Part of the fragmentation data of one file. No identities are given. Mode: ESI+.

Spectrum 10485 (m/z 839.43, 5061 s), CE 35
# High (over 40%)
770.68; 825.68
# Mid (10 to 40%)
826.36; 823.97; 720.76; 758.40; 764.86; 819.55; 798.12; 776.17

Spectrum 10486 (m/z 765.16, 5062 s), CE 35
# High (over 40%)
751.04; 753.23; 749.33; 703.61; 752.25; 746.83; 755.25
# Mid (10 to 40%)
745.81; 744.69; 527.55

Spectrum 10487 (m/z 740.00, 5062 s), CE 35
# High (over 40%)
727.10; 724.50; 726.25; 728.00; 723.25
# Mid (10 to 40%)
721.53; 720.83; 697.15; 729.79; 728.78

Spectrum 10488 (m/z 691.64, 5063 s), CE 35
# High (over 40%)
681.83; 672.79; 673.56; 679.58; 676.04; 630.48; 647.87; 611.25; 617.05; 625.91

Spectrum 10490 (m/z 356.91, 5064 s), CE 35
# High (over 40%)
356.76; 339.23; 285.96
# Mid (10 to 40%)
338.34; 313.05; 333.80; 286.80; 353.14; 274.94; 328.95

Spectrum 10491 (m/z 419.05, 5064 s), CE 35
# High (over 40%)
401.32; 400.30; 374.93; 418.93
# Mid (10 to 40%)
409.68; 410.90; 375.91; 382.26; 402.79; 345.15

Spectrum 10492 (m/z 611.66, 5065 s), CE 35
# High (over 40%)
597.38; 601.91; 596.31; 598.50
# Mid (10 to 40%)
593.98; 593.02; 294.84; 408.97; 600.68; 603.06

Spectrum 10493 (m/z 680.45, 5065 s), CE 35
# High (over 40%)
666.92; 661.93; 662.76; 668.01; 664.11; 668.83; 670.80; 669.88
# Mid (10 to 40%)
660.38; 607.64

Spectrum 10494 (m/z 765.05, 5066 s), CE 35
# High (over 40%)
752.28; 750.79; 753.31; 748.60; 703.74; 527.67; 746.48
# Mid (10 to 40%)
749.56; 744.27; 747.65

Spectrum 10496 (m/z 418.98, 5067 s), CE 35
# High (over 40%)
401.33; 400.24; 418.74; 374.89; 409.54
# Mid (10 to 40%)
375.90; 382.42; 357.63; 373.88; 358.44

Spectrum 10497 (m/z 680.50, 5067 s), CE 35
# High (over 40%)
667.51; 662.17; 666.77
# Mid (10 to 40%)
668.56; 663.32; 660.88; 605.54; 614.75; 665.26; 636.31

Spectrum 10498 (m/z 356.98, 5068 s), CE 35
# High (over 40%)
356.89; 339.12; 338.41
# Mid (10 to 40%)
348.03; 347.11; 331.10; 286.03; 354.26; 333.94; 275.01

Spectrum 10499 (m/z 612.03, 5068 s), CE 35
# High (over 40%)
597.60; 601.90
# Mid (10 to 40%)
356.13; 408.96; 333.84; 600.58; 598.84; 549.99; 593.63; 596.54

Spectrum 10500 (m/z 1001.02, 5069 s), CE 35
# High (over 40%)
957.92; 988.83; 588.54; 816.44; 817.47; 983.06
# Mid (10 to 40%)
871.21; 934.41; 870.43; 596.56

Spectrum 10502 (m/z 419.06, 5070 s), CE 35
# High (over 40%)
401.47; 400.34; 419.06
# Mid (10 to 40%)
374.91; 347.21; 348.02; 382.30; 409.09; 376.08; 409.94

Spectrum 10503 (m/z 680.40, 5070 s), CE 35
# High (over 40%)
667.02; 662.49; 661.65
# Mid (10 to 40%)
668.03; 636.53; 670.76; 606.66; 665.46; 668.78; 664.51

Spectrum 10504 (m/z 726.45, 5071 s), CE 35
# High (over 40%)
633.78
# Mid (10 to 40%)
662.05; 467.22; 714.97; 712.22; 713.44; 353.22; 450.23; 468.40; 683.96

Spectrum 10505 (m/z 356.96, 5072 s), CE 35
# High (over 40%)
356.69; 339.12; 338.22; 286.06; 333.83
# Mid (10 to 40%)
286.96; 347.85; 282.94; 328.77; 313.12

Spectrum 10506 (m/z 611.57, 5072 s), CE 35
# High (over 40%)
597.45; 601.70
# Mid (10 to 40%)
598.64; 599.45; 596.38; 600.81; 356.15; 408.78; 595.34; 592.95

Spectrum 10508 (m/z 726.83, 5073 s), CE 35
# High (over 40%)
634.06
# Mid (10 to 40%)
662.17; 713.71; 683.90; 485.29; 467.25; 717.96; 468.27; 353.15; 450.17

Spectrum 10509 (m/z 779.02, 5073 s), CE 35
# High (over 40%)
711.06; 766.40
# Mid (10 to 40%)
760.56; 763.18; 704.89
# Low (up to 10%)
716.19; 765.04; 769.46; 759.56; 767.41

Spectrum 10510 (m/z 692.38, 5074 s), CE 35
# High (over 40%)
680.15; 674.68; 673.48
# Mid (10 to 40%)
647.70; 608.04; 683.12; 677.96; 619.84; 685.31; 272.48

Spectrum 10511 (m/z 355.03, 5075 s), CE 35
# High (over 40%)
337.20; 284.84; 354.90; 336.27; 331.82; 311.02
# Mid (10 to 40%)
344.60; 326.89; 328.87; 267.03

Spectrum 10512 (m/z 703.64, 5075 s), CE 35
# High (over 40%)
691.25; 659.02; 688.27; 692.04; 635.73
# Mid (10 to 40%)
685.40; 643.71; 694.21; 629.18; 574.24

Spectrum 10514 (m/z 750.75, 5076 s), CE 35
# High (over 40%)
588.54; 613.44; 685.89; 473.49; 575.40; 294.83; 616.05; 686.71; 408.81; 596.60

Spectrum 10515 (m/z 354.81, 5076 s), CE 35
# High (over 40%)
336.20; 337.25; 354.89; 284.85; 331.83
# Mid (10 to 40%)
291.91; 310.88; 279.93; 326.88; 310.13

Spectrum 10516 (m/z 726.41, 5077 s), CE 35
# High (over 40%)
633.85; 713.22; 711.51
# Mid (10 to 40%)
715.01; 661.75; 710.59; 717.33; 707.71; 605.19; 467.22

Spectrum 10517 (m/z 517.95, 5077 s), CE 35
# High (over 40%)
500.20
# Mid (10 to 40%)
499.30; 473.65; 508.31; 503.25; 517.68; 445.95; 457.12; 446.81; 437.86

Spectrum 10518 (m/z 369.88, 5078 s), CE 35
# High (over 40%)
351.35
# Mid (10 to 40%)
369.88; 352.25; 251.19; 341.26; 299.81; 326.34; 333.36; 363.52; 295.14

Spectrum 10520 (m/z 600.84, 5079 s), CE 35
# High (over 40%)
420.48; 593.05; 588.55; 406.57; 541.08; 411.81; 508.90
# Mid (10 to 40%)
227.17; 587.16; 408.84

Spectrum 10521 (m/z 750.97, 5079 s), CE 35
# High (over 40%)
588.44; 613.52; 685.69; 473.42; 409.02; 575.50; 596.43
# Mid (10 to 40%)
686.71; 616.01; 677.98

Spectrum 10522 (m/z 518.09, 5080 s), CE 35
# High (over 40%)
500.17; 506.58
# Mid (10 to 40%)
502.79; 517.99; 453.72; 507.31; 509.11; 509.91; 501.01; 499.45

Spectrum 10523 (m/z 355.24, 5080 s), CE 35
# High (over 40%)
337.19; 284.87; 354.92
# Mid (10 to 40%)
331.93; 310.98; 344.68; 267.08; 328.77; 326.95; 171.05

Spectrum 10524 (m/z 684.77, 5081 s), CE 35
# High (over 40%)
428.98; 666.23; 667.64; 675.17
# Mid (10 to 40%)
670.61; 671.88; 675.98; 621.06; 673.04; 666.83

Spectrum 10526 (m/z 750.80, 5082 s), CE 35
# High (over 40%)
588.53; 613.44; 685.89; 409.00; 473.53; 575.48; 678.21; 596.55; 294.90; 615.91

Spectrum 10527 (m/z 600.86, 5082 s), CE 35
# High (over 40%)
593.04; 588.55; 420.29; 484.62; 411.95; 540.94; 406.44; 587.08; 421.00; 590.45

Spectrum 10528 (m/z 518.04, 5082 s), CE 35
# High (over 40%)
500.31; 499.40
# Mid (10 to 40%)
454.17; 503.06; 457.29; 509.06; 444.87; 508.36; 453.45; 501.54

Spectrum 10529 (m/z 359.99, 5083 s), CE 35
# High (over 40%)
359.68; 341.73; 315.94; 316.94
# Mid (10 to 40%)
350.89; 354.97; 332.00; 336.57; 357.39; 288.07

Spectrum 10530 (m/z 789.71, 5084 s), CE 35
# High (over 40%)
725.43; 771.57; 775.73; 774.66; 777.45
# Mid (10 to 40%)
773.70; 778.21; 772.50; 745.17; 696.84

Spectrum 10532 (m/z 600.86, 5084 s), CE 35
# High (over 40%)
420.49; 588.56; 592.99; 541.01; 411.90; 406.40; 587.01
# Mid (10 to 40%)
484.59; 227.06; 508.87

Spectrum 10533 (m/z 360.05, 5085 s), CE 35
# High (over 40%)
359.71; 341.89; 316.07; 350.95
# Mid (10 to 40%)
337.80; 336.76; 287.88; 332.89; 331.89; 347.84

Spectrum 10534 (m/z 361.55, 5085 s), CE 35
# High (over 40%)
317.83; 317.17; 361.78; 342.84; 344.22
# Mid (10 to 40%)
334.74; 358.07; 290.15; 337.80; 335.75

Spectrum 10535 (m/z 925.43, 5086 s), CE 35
# High (over 40%)
859.30; 688.53
# Mid (10 to 40%)
695.01; 862.81; 913.55; 907.67; 803.48; 460.44; 802.13; 839.78

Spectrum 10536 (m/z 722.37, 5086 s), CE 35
# High (over 40%)
710.15; 712.50; 709.00; 465.20; 703.21; 704.04; 678.83; 677.53; 295.16; 706.98

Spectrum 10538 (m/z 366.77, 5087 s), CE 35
# High (over 40%)
349.18; 366.76; 348.32; 323.02; 340.83
# Mid (10 to 40%)
342.84; 325.08; 357.93; 295.23; 310.68

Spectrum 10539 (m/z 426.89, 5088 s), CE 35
# High (over 40%)
408.32; 382.75; 409.43
# Mid (10 to 40%)
426.82; 337.05; 381.80; 362.41; 366.15; 399.25; 398.43

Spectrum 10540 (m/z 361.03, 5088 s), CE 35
# High (over 40%)
316.77; 317.94; 342.95; 360.82; 337.84
# Mid (10 to 40%)
351.92; 335.63; 355.79; 337.05; 286.99

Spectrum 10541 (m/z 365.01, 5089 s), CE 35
# High (over 40%)
320.89; 346.49; 321.75; 365.22
# Mid (10 to 40%)
347.31; 294.30; 355.88; 295.26; 322.93; 341.98

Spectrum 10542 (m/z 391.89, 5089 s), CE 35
# High (over 40%)
373.37; 347.12; 374.29; 319.30; 347.85; 382.40; 320.13
# Mid (10 to 40%)
365.95; 392.22; 349.83

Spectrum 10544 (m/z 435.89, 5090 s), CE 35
# High (over 40%)
418.20; 345.94
# Mid (10 to 40%)
391.73; 426.91; 424.24; 325.81; 377.61; 371.99; 417.23; 435.87

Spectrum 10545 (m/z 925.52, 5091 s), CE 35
# High (over 40%)
859.43; 695.19; 688.61
# Mid (10 to 40%)
862.70; 803.58; 763.91; 460.34; 839.50; 751.91; 688.01

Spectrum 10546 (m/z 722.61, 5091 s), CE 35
# High (over 40%)
629.64; 710.19; 713.21; 677.76; 679.61; 703.84; 708.92; 704.72; 707.29; 706.08

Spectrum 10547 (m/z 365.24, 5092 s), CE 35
# High (over 40%)
320.90; 321.74; 347.30; 276.87; 338.84; 322.98
# Mid (10 to 40%)
355.60; 341.69; 336.79; 346.47

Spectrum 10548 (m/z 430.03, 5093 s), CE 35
# High (over 40%)
358.76; 341.14; 359.82
# Mid (10 to 40%)
412.22; 342.13; 411.23; 420.52; 386.11
# Low (up to 10%)
340.53; 356.11

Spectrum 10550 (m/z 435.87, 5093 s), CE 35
# High (over 40%)
418.26; 391.19; 427.29
# Mid (10 to 40%)
346.12; 363.91; 394.76; 421.24; 417.56; 426.33; 366.53

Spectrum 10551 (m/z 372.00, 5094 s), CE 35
# High (over 40%)
353.22; 362.66; 300.13; 372.04
# Mid (10 to 40%)
354.18; 343.59; 245.86; 317.15; 329.18; 347.54

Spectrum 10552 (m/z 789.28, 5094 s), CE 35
# High (over 40%)
777.05; 770.97; 772.85; 775.62
# Mid (10 to 40%)
774.84; 770.36; 725.48; 769.04; 771.88; 745.23

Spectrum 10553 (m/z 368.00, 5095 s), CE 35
# High (over 40%)
367.89; 349.32; 118.92; 350.21; 324.13; 362.68; 353.12; 344.94; 365.32
# Mid (10 to 40%)
295.61

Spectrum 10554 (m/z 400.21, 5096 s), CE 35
# High (over 40%)
382.00; 399.91; 385.27; 355.97; 328.08; 381.32
# Mid (10 to 40%)
388.20; 390.69; 371.89; 357.06

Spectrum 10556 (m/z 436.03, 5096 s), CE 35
# High (over 40%)
418.23; 346.87; 345.87; 332.10; 393.03; 317.98; 419.21; 427.70
# Mid (10 to 40%)
417.22; 376.63

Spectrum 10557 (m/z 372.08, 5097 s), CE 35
# High (over 40%)
362.79; 371.87; 353.39; 354.26; 329.09
# Mid (10 to 40%)
202.10; 301.81; 344.19; 317.13; 356.41

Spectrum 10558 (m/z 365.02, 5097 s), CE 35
# High (over 40%)
364.91; 347.14; 320.94; 346.24; 321.79; 338.65
# Mid (10 to 40%)
295.26; 320.27; 336.63; 291.12

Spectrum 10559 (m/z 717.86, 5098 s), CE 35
# High (over 40%)
700.06
# Mid (10 to 40%)
705.75; 239.20; 697.31; 510.49; 699.44; 595.60
# Low (up to 10%)
708.44; 701.13; 353.22

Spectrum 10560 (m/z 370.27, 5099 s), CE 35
# High (over 40%)
369.95; 361.03; 352.19; 367.31; 326.89; 363.82; 342.78; 327.81; 358.85
# Mid (10 to 40%)
341.90

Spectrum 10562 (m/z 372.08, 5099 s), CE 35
# High (over 40%)
353.65; 371.97
# Mid (10 to 40%)
362.75; 328.24; 308.40; 345.01; 330.18; 283.77; 343.88; 302.10

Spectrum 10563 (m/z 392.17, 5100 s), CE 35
# High (over 40%)
374.18; 347.96; 392.40; 380.08; 304.16
# Mid (10 to 40%)
373.15; 347.05; 333.13; 348.97; 364.78

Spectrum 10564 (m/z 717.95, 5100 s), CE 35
# High (over 40%)
700.17
# Mid (10 to 40%)
706.09; 239.14; 595.44
# Low (up to 10%)
697.27; 699.11; 510.43; 703.04; 353.16; 705.28

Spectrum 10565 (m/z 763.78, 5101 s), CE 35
# High (over 40%)
751.95; 750.43; 748.37
# Mid (10 to 40%)
747.51; 527.46; 745.42; 746.53; 752.91; 744.51; 749.15

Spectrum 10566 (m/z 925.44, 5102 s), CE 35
# High (over 40%)
859.26; 694.98; 688.40; 862.81
# Mid (10 to 40%)
839.74; 801.93; 803.59; 913.59; 907.79; 460.27

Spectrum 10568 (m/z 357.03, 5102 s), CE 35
# High (over 40%)
356.72; 339.24; 338.46
# Mid (10 to 40%)
287.09; 347.10; 275.01; 328.96; 347.88; 283.34; 300.30

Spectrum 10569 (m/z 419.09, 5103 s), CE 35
# High (over 40%)
401.23; 400.20; 375.05; 418.79
# Mid (10 to 40%)
375.88; 362.94; 357.30; 409.77; 343.27; 402.02

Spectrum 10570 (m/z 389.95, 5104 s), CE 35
# High (over 40%)
371.31; 389.67
# Mid (10 to 40%)
372.34; 344.90; 318.04; 297.46; 334.17; 383.69; 363.94; 345.85

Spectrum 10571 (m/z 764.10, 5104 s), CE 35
# High (over 40%)
748.36; 752.31; 750.30; 751.70; 527.57; 744.31; 745.48; 746.32
# Mid (10 to 40%)
753.11; 747.28

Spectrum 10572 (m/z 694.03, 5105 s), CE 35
# High (over 40%)
465.21; 394.13; 295.13; 437.34
# Mid (10 to 40%)
267.22; 461.11; 466.30; 395.27; 676.50; 546.08

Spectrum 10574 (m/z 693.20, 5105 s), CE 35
# High (over 40%)
465.23; 394.14; 295.15; 437.30
# Mid (10 to 40%)
267.13; 461.06; 676.54; 318.25; 545.99; 466.42

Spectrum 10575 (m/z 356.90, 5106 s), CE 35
# High (over 40%)
356.81; 339.03; 338.05; 286.01; 329.41
# Mid (10 to 40%)
284.88; 286.89; 312.93; 282.81; 333.82

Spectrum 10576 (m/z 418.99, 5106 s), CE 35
# High (over 40%)
400.33; 401.39
# Mid (10 to 40%)
374.92; 362.73; 402.49; 382.28; 227.16; 375.98; 394.72; 410.31

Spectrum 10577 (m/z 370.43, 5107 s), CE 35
# High (over 40%)
352.39; 363.90; 358.10; 327.00; 342.34
# Mid (10 to 40%)
329.06; 360.82; 325.98; 310.02; 314.65

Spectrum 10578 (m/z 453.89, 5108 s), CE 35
# High (over 40%)
306.08; 408.18
# Mid (10 to 40%)
436.32; 363.83; 288.02; 435.56; 262.05; 409.93; 318.05; 259.90

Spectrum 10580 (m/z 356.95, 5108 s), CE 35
# High (over 40%)
356.78; 339.04; 338.41
# Mid (10 to 40%)
286.88; 348.03; 354.03; 282.90; 328.91; 285.89; 333.77

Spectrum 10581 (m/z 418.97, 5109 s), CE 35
# High (over 40%)
400.36; 401.35; 418.69
# Mid (10 to 40%)
374.96; 376.31; 374.04; 329.75; 346.12; 347.03; 383.38

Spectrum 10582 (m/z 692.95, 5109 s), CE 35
# High (over 40%)
465.24; 394.14; 295.05; 437.32
# Mid (10 to 40%)
460.92; 267.15; 676.53; 349.09; 318.14; 496.48

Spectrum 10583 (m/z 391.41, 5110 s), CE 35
# High (over 40%)
346.96; 373.22; 335.12
# Mid (10 to 40%)
391.14; 381.35; 364.24; 347.88; 365.13; 382.16; 319.95

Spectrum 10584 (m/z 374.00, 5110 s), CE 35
# High (over 40%)
356.28; 364.88; 329.92; 247.04; 362.35; 355.24; 330.96
# Mid (10 to 40%)
313.21; 309.78; 346.95

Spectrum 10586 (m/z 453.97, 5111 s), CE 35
# High (over 40%)
305.91; 436.39; 363.79
# Mid (10 to 40%)
262.06; 288.10; 409.87; 411.03; 425.61; 390.11; 453.88

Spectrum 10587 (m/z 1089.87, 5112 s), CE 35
# High (over 40%)
1016.42; 902.02; 1072.46; 1013.63; 1071.54
# Mid (10 to 40%)
933.61; 965.91; 1070.73; 1012.98; 1073.24

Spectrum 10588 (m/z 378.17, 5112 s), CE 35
# High (over 40%)
333.93; 360.24; 303.18; 332.84; 359.19; 305.96
# Mid (10 to 40%)
294.23; 288.07; 378.40; 289.24

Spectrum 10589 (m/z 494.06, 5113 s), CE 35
# High (over 40%)
476.09; 493.87
# Mid (10 to 40%)
430.15; 422.23; 435.93; 450.06; 415.35; 407.01; 441.56; 434.70

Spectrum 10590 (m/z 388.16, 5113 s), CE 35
# High (over 40%)
369.35; 370.32; 361.82; 377.96; 378.92; 344.96; 330.97; 368.58; 343.99; 260.07

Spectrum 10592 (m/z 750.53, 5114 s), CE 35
# High (over 40%)
588.48; 613.47; 686.35; 473.55; 408.99; 575.35; 678.40; 685.40; 733.37; 596.50

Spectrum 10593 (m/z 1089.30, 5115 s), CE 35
# High (over 40%)
1016.25; 1070.89; 1012.95; 901.46; 1072.85; 933.69; 1013.68; 1018.59
# Mid (10 to 40%)
1027.15; 970.39

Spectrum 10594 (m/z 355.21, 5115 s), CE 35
# High (over 40%)
284.77; 354.86; 337.08; 310.94; 331.89; 344.66; 266.93
# Mid (10 to 40%)
326.86; 345.62; 328.81

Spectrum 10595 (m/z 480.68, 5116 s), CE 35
# High (over 40%)
351.36; 463.54; 471.79; 480.45; 317.33; 437.99; 406.69; 286.66; 462.36; 437.06

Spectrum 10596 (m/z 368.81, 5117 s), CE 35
# High (over 40%)
368.82; 325.03; 118.97; 351.13
# Mid (10 to 40%)
344.83; 350.19; 340.95; 298.87; 358.71; 312.41

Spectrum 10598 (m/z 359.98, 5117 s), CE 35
# High (over 40%)
359.96; 342.19; 315.88; 341.36; 316.97
# Mid (10 to 40%)
349.86; 333.77; 304.02; 353.90; 331.85

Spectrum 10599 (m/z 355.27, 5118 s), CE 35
# High (over 40%)
354.94; 284.90; 337.14
# Mid (10 to 40%)
310.96; 344.74; 267.10; 331.84; 345.89; 328.74; 311.89

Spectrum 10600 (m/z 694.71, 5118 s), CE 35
# High (over 40%)
466.28; 465.14; 394.14; 395.18; 295.04; 296.02; 438.27
# Mid (10 to 40%)
676.64; 467.33; 267.06

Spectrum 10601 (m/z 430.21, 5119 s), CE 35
# High (over 40%)
359.41; 360.02; 342.06; 411.51; 358.55
# Mid (10 to 40%)
341.03; 420.51; 386.91; 412.34; 356.19

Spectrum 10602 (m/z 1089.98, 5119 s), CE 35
# High (over 40%)
1016.43; 1013.61; 902.06; 1073.48; 1071.15; 1007.59; 1071.82
# Mid (10 to 40%)
966.07; 933.56; 1072.67

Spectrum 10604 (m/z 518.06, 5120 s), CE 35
# High (over 40%)
500.16
# Mid (10 to 40%)
461.48; 499.37; 501.18; 463.01; 432.46; 503.28; 453.69; 455.38; 458.08
